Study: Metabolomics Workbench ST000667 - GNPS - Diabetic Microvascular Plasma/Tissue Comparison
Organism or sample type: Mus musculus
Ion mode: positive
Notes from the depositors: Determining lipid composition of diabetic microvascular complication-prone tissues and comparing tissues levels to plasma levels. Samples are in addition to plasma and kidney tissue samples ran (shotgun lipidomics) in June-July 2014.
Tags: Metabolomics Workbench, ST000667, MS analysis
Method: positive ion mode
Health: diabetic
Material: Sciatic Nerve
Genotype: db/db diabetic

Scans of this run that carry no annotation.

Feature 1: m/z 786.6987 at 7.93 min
264.268   15
265.272   14
266.275   4
588.597   10
604.600   5
605.604   11
606.607   32
624.616   4
768.660   100

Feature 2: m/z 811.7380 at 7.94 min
264.269   17
265.273   13
601.609   4
612.607   5
613.610   24
615.626   5
630.617   16
631.620   59
649.631   10
793.671   100

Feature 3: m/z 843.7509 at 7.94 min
184.074   100
185.076   17
605.604   10
628.601   16
646.613   20
767.656   26
785.670   7
808.664   59
826.674   33
840.958   8

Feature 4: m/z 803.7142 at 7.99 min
184.074   41
185.077   11
605.605   5
622.612   13
623.616   65
640.622   16
641.626   100
662.605   12
768.658   4
785.671   4

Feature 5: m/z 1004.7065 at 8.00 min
195.036   26
264.270   4
612.606   4
630.616   15
648.620   2
792.668   45
810.682   15
1004.706   100

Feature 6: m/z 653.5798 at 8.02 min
59.063   34
264.268   3
353.269   3
354.271   4
381.301   6
382.303   9
576.505   7
617.602   3
635.615   12
653.576   100

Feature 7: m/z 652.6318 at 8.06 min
263.237   8
353.269   36
355.284   57
379.284   83
381.300   100
407.314   9
547.472   36
575.501   79
634.627   19
652.632   21

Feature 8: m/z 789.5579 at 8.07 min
184.072   14
195.037   100
604.531   13
607.620   12
608.622   30
609.624   28
625.623   23
626.637   26
627.636   57
789.547   16

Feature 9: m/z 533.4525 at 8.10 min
57.071   21
179.109   60
263.160   36
390.966   11
449.382   24
533.445   100

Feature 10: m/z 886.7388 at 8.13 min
648.628   17
666.627   8
666.651   6
701.646   11
826.558   4
826.669   5
826.698   6
828.685   29
869.359   4
886.737   100

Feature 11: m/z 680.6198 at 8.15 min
59.063   76
380.284   30
381.289   36
382.303   21
383.306   20
495.265   19
551.324   20
603.523   31
607.392   29
663.453   100

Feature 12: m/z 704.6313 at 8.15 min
59.064   100
60.066   7
628.614   5

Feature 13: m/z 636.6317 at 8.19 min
59.062   6
262.246   6
264.268   54
282.281   7
600.615   20
601.505   14
618.614   100
636.636   90

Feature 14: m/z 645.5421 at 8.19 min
175.143   2
189.163   2
203.174   2
245.225   2
269.224   8
287.233   14
341.303   17
361.274   4
627.528   8
645.540   100

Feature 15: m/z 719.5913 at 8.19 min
59.063   34
319.187   2
319.200   2
578.500   2
604.528   5
659.483   3
719.594   100

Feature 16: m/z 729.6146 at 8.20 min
59.062   44
339.295   56
340.292   62
390.284   38
391.275   48
462.289   36
588.527   23
711.550   6
729.609   100

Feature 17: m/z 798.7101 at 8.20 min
264.269   22
600.605   15
618.616   48
636.628   7
780.668   100

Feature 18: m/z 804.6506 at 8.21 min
184.073   100
185.077   16
264.268   54
369.334   19
600.610   43
607.563   33
618.616   30
618.636   18
780.686   22
804.639   22

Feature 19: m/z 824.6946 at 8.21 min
264.269   20
626.623   14
644.631   45
662.638   6
806.682   100
824.690   53

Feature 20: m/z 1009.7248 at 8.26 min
184.073   15
815.700   100
844.680   21
1009.727   19

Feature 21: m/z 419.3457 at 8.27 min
107.049   100
121.067   5
149.030   11
149.058   65
419.348   46

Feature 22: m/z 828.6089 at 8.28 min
252.270   4
264.270   17
618.619   13
630.617   49
632.634   9
648.628   66
666.638   7
810.679   100

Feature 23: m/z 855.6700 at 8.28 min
184.073   13
264.269   13
630.617   15
648.628   10
657.635   31
675.647   31
683.597   8
837.698   98
844.675   100
855.661   56

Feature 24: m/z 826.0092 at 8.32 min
262.254   13
263.257   7
627.625   13
644.634   6
645.635   35
663.652   4
807.687   100

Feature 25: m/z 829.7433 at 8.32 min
264.269   10
265.272   6
619.620   6
630.617   6
631.621   35
633.638   4
648.628   7
649.632   40
688.630   14
811.685   100

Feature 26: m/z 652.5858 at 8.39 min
264.268   26
265.271   28
266.276   13
355.323   5
604.627   7
616.622   16
617.548   27
633.622   6
634.639   100
652.588   9

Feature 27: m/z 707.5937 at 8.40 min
59.063   27
254.236   3
354.291   2
707.590   100

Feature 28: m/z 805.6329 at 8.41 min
506.396   5
661.615   20
662.614   19
663.615   27
664.619   100
805.638   96

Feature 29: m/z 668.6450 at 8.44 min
266.281   10
284.294   15
384.388   7
632.624   14
650.642   100

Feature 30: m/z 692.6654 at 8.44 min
393.299   40
395.315   95
407.315   10
421.330   79
573.485   100
577.513   7
587.504   9
601.517   38
657.563   7
675.570   24

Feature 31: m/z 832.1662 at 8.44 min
184.073   17
633.637   10
634.639   15
650.647   15
651.644   81
668.654   17
669.655   100
796.687   44
814.701   29
832.171   37

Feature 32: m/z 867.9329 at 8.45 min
146.982   4
184.072   26
195.038   5
662.616   7
684.596   13
808.581   24
808.634   8
834.666   58
858.690   100
859.694   83

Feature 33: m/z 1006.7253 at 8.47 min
195.036   21
535.307   6
632.629   13
638.409   7
794.686   34
812.691   15
831.575   6
902.650   6
989.774   7
1006.721   100

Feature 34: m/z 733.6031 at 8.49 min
59.063   15
184.071   3
280.261   5
282.281   1
311.271   2
339.287   11
340.287   2
341.299   2
716.513   1
733.611   100

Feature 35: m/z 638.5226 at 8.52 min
59.062   79
339.294   50
580.603   22
603.522   100

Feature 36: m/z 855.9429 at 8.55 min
184.072   39
658.642   27
676.670   9
713.653   10
714.639   95
820.701   100
830.692   9
837.694   29
838.686   20
838.726   39

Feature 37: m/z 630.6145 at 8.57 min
252.267   3
264.268   43
282.275   7
600.608   3
612.597   3
612.620   5
630.614   100

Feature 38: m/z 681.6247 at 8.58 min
381.299   8
382.303   9
383.315   35
384.319   43
407.314   46
408.319   63
409.331   7
410.333   11
575.501   15
576.505   100

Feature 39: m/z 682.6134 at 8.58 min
382.304   8
383.312   24
384.319   44
385.321   26
407.316   22
408.318   56
409.321   50
410.332   8
576.505   28
577.507   100

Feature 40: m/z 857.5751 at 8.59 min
116.969   5
195.036   100
677.666   9
678.667   5
695.674   13
840.724   6
857.581   49

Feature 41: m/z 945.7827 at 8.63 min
59.062   2
184.075   3
586.410   2
608.463   1
863.650   2
872.709   11
886.634   2
887.716   8
942.744   1
945.780   100

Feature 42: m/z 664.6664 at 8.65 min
59.064   5
264.269   20
282.287   8
282.295   5
628.639   14
646.648   100
664.673   9

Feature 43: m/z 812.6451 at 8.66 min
264.268   7
339.289   4
390.278   5
392.296   8
421.365   16
423.382   12
632.633   11
671.636   10
794.689   23
812.645   100

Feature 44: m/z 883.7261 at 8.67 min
184.074   11
711.624   7
835.616   12
872.708   100

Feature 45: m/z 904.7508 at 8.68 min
184.074   16
504.342   16
575.506   15
587.456   12
591.498   14
769.645   12
846.693   100
869.734   17
898.717   31
904.756   85

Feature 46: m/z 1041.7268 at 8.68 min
184.074   10
587.460   14
589.474   7
843.706   17
847.689   19
872.710   100
960.767   13
1024.695   11
1024.726   17
1041.720   15

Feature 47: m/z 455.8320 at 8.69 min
321.211   100
339.226   20
407.319   32
425.329   7
455.830   24

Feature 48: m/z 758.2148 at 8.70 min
221.087   2
281.052   15
299.064   4
341.024   10
355.069   13
415.041   5
429.086   6
503.090   2
503.108   10
758.222   100

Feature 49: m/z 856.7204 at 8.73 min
264.268   10
646.648   6
658.647   34
676.658   38
715.658   13
838.709   100
856.713   50

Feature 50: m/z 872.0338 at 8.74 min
184.074   100
691.678   6
709.687   8

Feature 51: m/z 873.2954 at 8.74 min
125.000   5
184.074   100
869.892   5

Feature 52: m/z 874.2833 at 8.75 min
125.001   4
184.074   100
185.077   16
870.905   5

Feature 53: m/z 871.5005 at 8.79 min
184.073   30
195.036   100
504.346   19
590.447   20
686.612   20
689.642   66
690.648   66
825.569   16
849.645   13
868.610   18

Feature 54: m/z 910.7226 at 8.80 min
184.074   22
451.420   5
612.472   5
619.527   5
713.645   9
851.587   87
852.638   100
872.707   40
875.703   16
893.708   12

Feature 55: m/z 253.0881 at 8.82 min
59.063   48
116.969   79
134.979   6
195.036   100
253.090   12

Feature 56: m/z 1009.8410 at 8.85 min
195.034   4
306.279   35
308.296   46
310.310   5
587.538   28
589.552   19
724.529   5
726.547   9
951.746   19
992.797   100

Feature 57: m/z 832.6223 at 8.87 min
689.640   9
690.644   18
691.648   100

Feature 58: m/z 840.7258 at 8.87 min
264.269   16
642.654   13
660.663   41
678.675   6
822.716   100
840.723   56

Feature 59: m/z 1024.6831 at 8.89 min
184.076   5
195.037   17
689.640   95
830.629   11
830.650   100
908.667   10
908.713   36
964.671   21
989.805   7

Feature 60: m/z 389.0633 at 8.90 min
116.969   37
195.036   100
371.057   22
389.064   8

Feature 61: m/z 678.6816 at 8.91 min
59.063   11
184.075   2
264.268   5
420.262   3
620.639   6
660.644   19
660.666   3
661.607   8
661.640   3
678.687   100

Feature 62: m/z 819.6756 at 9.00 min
59.065   5
184.076   1
546.438   2
603.521   4
633.575   2
634.584   20
713.562   20
761.590   12
802.658   4
819.676   100

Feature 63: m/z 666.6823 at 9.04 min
59.063   23
264.270   1
547.466   2
608.659   6
631.571   6
648.643   6
649.647   1
666.682   100

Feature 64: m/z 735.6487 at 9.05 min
407.316   10
408.319   9
435.344   40
436.350   58
437.361   40
438.365   62
601.516   17
602.519   100
630.552   22
718.604   14

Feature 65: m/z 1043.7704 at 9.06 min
551.501   13
589.481   30
827.716   3
829.723   3
845.729   13
922.720   3
944.767   5
962.782   31
1026.742   63
1043.768   100

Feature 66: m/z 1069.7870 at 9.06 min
577.517   18
589.476   19
615.495   26
853.726   7
871.732   23
875.722   9
970.789   5
988.795   38
1052.756   67
1069.783   100

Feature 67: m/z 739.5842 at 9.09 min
59.064   11
60.066   1
457.329   1
459.345   1
651.544   1
657.633   4
737.187   1
737.237   1
737.266   1
739.578   100

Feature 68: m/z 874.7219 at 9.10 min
184.073   12
195.036   11
689.643   49
874.720   100

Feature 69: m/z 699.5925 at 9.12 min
397.331   32
398.327   31
399.335   43
400.341   42
423.349   32
424.352   41
425.352   73
426.354   48
579.520   55
580.527   100

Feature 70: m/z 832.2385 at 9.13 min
221.085   5
281.052   6
355.070   28
503.112   5
574.486   8
600.510   14
602.519   8
690.643   12
814.666   7
832.238   100

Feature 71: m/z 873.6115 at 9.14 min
184.074   44
185.075   6
195.036   100
687.621   9
688.627   55

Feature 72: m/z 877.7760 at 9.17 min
59.064   18
560.475   10
562.491   12
574.504   11
575.503   21
576.508   14
602.521   15
692.639   10
842.734   100
860.718   16

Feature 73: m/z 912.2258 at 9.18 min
612.475   23
614.493   19
615.502   45
620.528   38
876.776   20
894.736   51
900.740   100
901.735   43
909.731   32
912.235   19

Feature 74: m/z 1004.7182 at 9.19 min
739.663   6
863.646   11
922.721   100
1004.712   53

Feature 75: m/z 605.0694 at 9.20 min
217.020   100
411.049   95
605.070   8

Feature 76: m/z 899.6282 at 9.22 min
116.969   9
184.072   5
195.036   100
576.521   6
602.515   6
865.701   8
881.776   7
882.701   14
882.752   9
899.634   87

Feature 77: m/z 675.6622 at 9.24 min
360.352   79
640.626   100
675.662   16

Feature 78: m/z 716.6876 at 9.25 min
59.063   27
411.346   2
434.333   2
437.365   3
438.363   3
578.521   3
600.503   4
643.621   2
714.279   3
716.687   100

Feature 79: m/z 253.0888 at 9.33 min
59.064   39
116.969   75
134.980   7
195.036   100
253.090   13

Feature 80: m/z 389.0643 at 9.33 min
116.969   33
134.979   5
195.036   100
371.054   19
389.062   6

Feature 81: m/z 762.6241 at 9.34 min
463.376   32
465.392   88
491.408   100
519.437   12
545.453   13
547.469   12
573.486   91
601.515   33
680.617   72
745.629   13

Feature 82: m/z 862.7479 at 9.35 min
549.486   18
563.467   28
565.480   11
575.501   20
577.516   22
589.481   91
591.495   27
617.508   9
845.719   46
862.744   100

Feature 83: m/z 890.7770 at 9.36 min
573.486   27
575.501   19
577.515   32
591.494   17
599.500   25
601.516   19
617.505   17
855.738   100
873.742   16
890.771   83

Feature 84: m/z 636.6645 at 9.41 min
268.300   20
286.311   5
368.386   8
618.652   26
619.525   1
619.631   1
636.659   100

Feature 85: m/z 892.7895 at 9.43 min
575.501   100
577.517   45
593.508   5
601.517   68
603.532   48
619.522   5
839.746   5
857.755   79
875.764   24
892.789   67

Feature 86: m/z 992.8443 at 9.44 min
264.268   7
427.303   4
530.531   4
548.540   15
574.560   4
974.831   88
992.837   100

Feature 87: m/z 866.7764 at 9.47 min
549.486   41
551.501   34
575.501   87
577.516   100
579.529   4
592.498   5
593.504   11
831.739   25
849.746   25
866.771   72

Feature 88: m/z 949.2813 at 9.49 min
59.065   14
599.498   5
632.493   4
633.533   7
649.526   7
755.595   10
755.744   6
810.704   6
930.859   4
949.282   100

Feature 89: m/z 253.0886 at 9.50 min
59.063   41
116.969   76
134.979   6
195.036   100
253.090   11

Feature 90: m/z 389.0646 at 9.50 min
116.969   36
134.980   5
195.036   100
371.056   19
389.064   8

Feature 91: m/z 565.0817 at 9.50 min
195.035   23
268.947   4
310.995   4
329.006   14
371.053   100
565.081   8

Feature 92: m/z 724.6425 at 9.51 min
423.346   57
425.362   41
605.548   70
724.640   100

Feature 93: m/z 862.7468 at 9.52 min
549.486   18
551.499   30
563.463   11
571.469   7
577.517   17
589.480   75
591.495   11
827.705   12
845.718   39
862.743   100

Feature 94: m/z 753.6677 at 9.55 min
59.064   11
439.387   3
454.381   2
467.415   2
493.415   4
549.476   2
577.502   2
577.531   2
710.514   2
753.664   100

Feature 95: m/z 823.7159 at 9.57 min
59.064   7
545.448   4
576.500   9
578.501   3
788.746   3
806.641   6
806.675   3
806.697   4
819.644   23
823.708   100

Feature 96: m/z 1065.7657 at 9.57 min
116.969   2
195.036   24
428.312   2
616.503   2
870.724   3
871.690   5
871.722   10
1047.866   2
1047.896   8
1065.772   100

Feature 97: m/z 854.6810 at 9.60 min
59.063   8
545.461   2
563.511   2
565.527   4
599.489   4
769.627   12
772.654   3
837.653   8
851.965   2
854.684   100

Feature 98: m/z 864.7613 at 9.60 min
549.484   9
551.501   26
565.479   14
577.516   18
591.495   100
599.498   6
847.733   36
864.758   89

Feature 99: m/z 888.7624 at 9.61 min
575.500   28
577.515   25
589.479   25
591.495   16
603.534   5
615.494   47
617.510   7
853.722   9
871.734   37
888.759   100

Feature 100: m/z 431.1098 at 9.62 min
116.968   28
195.036   58
237.082   100
431.115   8

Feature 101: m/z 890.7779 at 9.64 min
575.501   20
577.516   52
589.480   9
591.495   67
593.509   11
603.531   11
617.510   100
619.523   9
873.748   54
890.773   100

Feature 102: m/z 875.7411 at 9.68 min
59.064   3
575.491   2
618.524   2
689.643   3
690.642   33
875.734   100

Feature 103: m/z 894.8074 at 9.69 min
575.499   11
577.515   100
579.528   7
598.487   6
599.490   7
603.530   55
605.545   11
621.536   5
859.768   22
877.777   19

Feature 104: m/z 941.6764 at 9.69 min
116.967   6
195.036   100
576.482   7
603.529   30
641.514   9
642.513   7
906.755   7
924.763   23
938.694   6
941.677   78

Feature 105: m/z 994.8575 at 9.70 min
116.969   6
195.036   100
196.039   13
576.573   5
976.845   41
994.843   34

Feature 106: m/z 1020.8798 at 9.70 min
264.268   7
576.570   13
1002.862   100
1020.871   59

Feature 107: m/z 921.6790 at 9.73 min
576.505   5
601.518   12
602.521   16
603.532   55
604.536   100
605.547   9
606.551   11
622.534   6
886.792   41
904.791   20

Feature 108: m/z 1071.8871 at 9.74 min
195.036   14
196.040   1
264.270   1
602.582   2
605.597   2
620.608   1
1046.881   1
1053.883   21
1054.899   3
1071.888   100

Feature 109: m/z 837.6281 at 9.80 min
550.490   5
577.515   27
578.521   50
820.711   4
837.634   100

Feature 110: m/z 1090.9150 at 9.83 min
628.598   13
646.609   13
1072.904   100
1090.907   74

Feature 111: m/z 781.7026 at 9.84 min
59.064   11
211.205   1
467.408   5
493.425   11
495.434   7
521.451   10
523.465   3
549.484   11
577.510   6
781.699   100

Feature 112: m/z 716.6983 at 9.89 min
59.063   22
339.283   5
378.274   4
575.519   5
601.514   15
627.260   1
707.924   1
716.707   100

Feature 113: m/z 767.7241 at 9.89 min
467.408   29
468.411   45
493.423   58
494.427   100
495.438   26
496.442   49
521.454   29
522.457   62
550.489   57
578.519   74

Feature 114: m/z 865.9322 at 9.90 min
551.498   25
552.501   32
577.509   44
578.515   100
580.531   18
591.494   24
592.498   51
604.538   18
606.540   44
848.734   44

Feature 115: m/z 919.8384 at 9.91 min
573.486   66
574.488   100
600.503   50
604.534   52
618.515   48
619.525   45
620.530   88
622.488   45
648.502   30
902.767   88

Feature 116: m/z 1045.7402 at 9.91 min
116.968   5
195.036   100
1045.733   82

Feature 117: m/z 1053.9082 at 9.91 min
184.074   6
195.036   13
253.089   54
617.603   5
635.619   4
652.631   3
859.748   6
1035.894   49
1045.875   3
1053.901   100

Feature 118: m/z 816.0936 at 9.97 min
184.070   100
516.508   44
518.529   42
543.437   21
551.491   11
577.520   17
622.039   34
653.681   6
756.016   19
798.758   52
